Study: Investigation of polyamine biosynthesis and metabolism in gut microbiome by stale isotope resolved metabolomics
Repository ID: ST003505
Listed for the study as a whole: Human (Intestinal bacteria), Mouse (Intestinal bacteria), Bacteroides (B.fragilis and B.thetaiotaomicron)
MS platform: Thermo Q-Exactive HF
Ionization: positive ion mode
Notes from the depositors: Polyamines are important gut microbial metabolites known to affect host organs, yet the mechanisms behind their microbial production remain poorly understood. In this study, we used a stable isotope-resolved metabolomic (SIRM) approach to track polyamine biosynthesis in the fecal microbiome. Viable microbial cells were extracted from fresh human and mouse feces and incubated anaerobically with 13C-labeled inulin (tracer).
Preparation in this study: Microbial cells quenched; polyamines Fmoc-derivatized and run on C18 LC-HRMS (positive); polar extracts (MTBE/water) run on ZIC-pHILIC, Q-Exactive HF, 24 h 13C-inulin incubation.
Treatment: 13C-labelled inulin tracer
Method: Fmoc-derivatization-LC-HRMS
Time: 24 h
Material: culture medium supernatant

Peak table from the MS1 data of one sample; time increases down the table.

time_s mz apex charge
257 228.177 6.0e5 -
257 174.148 5.6e5 -
257 244.181 5.6e5 -
257 116.107 5.5e5 -
257 303.187 5.3e5 -
257 262.192 5.3e5 -
258 199.179 2.8e6 -
258 188.191 1.9e6 -
258 216.186 1.8e6 -
258 282.209 1.4e6 -
258 127.112 9.9e5 -
258 234.197 9.4e5 -
258 354.159 8.3e5 -
258 168.138 8.6e5 -
258 120.039 2.9e6 -
259 118.032 2.0e6 -
259 115.112 1.3e6 -
259 182.190 9.7e5 1
259 136.021 1.6e6 -
259 81.070 2.1e6 -
260 89.060 2.9e6 -
260 116.053 1.9e6 -
260 526.330 1.6e6 1
260 114.091 2.5e6 -
260 79.055 1.8e6 -
260 143.143 8.5e5 -
261 97.065 5.7e5 -
261 137.060 8.5e5 1
261 262.118 7.6e5 1
262 135.063 7.7e5 -
262 117.037 7.3e5 -
262 95.086 6.8e5 -
262 489.249 1.9e6 1
262 101.096 1.6e6 -
262 217.133 1.1e6 1
262 154.073 8.5e5 -
262 113.096 6.5e5 -
262 246.126 1.9e6 -
262 290.186 1.0e6 -
262 150.027 9.8e5 -
